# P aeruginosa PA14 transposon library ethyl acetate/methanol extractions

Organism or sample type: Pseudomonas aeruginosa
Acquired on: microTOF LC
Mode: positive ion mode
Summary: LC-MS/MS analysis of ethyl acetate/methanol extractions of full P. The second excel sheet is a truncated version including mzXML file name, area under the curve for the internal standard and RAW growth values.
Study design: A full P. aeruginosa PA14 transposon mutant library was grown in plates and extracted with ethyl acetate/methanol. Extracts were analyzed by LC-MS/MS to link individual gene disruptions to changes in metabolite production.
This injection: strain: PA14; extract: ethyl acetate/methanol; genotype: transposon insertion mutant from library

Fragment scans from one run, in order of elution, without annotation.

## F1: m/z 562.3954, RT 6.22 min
87.043 720
144.081 999
163.152 534
304.128 720
435.213 790
480.190 534
535.874 767
559.390 604

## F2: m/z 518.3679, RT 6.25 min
178.120 724
188.099 924
234.117 524
305.240 999
422.252 475
455.362 524
457.909 724
516.413 524

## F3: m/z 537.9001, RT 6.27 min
135.105 379
144.081 999
166.088 379
213.170 278
263.226 240
265.953 291
301.222 278
315.232 253
333.178 228
377.223 329
446.347 291
467.370 316

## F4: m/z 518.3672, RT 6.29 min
192.053 749
199.096 963
247.249 856
259.115 999
288.167 678
289.174 892
479.268 749
515.391 963
515.723 464

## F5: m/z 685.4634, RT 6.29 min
150.095 999
250.184 733
302.207 800
315.073 866
375.287 733
405.304 766
425.269 866

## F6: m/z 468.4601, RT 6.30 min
102.087 100
128.107 77
258.152 62
295.134 65
309.273 90
311.298 582
312.161 72
312.300 172
313.266 77
328.327 285
329.318 197
334.696 75
368.357 999
369.356 292
370.370 72
395.368 85
446.225 117
465.304 115

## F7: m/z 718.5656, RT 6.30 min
81.074 52
86.106 53
97.106 70
111.121 42
137.131 42
149.128 42
239.236 61
247.249 45
265.252 100
282.281 159
283.286 42
308.294 80
313.274 99
314.282 60
577.521 999
578.521 306
579.528 128

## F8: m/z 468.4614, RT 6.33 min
85.068 173
102.095 95
185.207 64
311.295 574
312.303 135
317.783 60
328.335 133
354.347 48
368.353 999
369.349 77
465.306 46
466.316 40

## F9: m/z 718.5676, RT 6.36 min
81.071 46
85.103 84
99.083 65
109.104 67
121.108 45
239.237 103
265.255 113
282.283 82
308.292 140
313.282 77
480.316 43
577.521 999
578.526 415
579.519 98

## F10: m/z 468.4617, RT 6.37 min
83.087 101
84.089 101
102.093 150
162.062 74
165.046 79
169.141 65
233.153 85
311.296 868
312.301 128
328.329 177
346.270 68
368.357 999
369.368 96
370.376 106
394.369 128
406.294 74
412.368 82
437.370 74

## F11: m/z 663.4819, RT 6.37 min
301.222 97
327.081 80
363.174 106
383.142 477
384.142 106
439.206 769
440.209 177
495.097 70
495.268 999
496.271 549
497.269 87
510.505 78
551.330 651
552.330 319
607.398 310
608.405 205
609.407 93
661.480 74

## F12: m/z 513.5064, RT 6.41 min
89.061 73
95.087 255
107.087 69
111.088 96
139.121 66
149.129 62
191.172 75
203.183 58
209.095 64
216.206 64
232.103 58
239.239 344
257.250 999
258.254 133
259.266 60
275.261 193
301.211 90
389.171 62
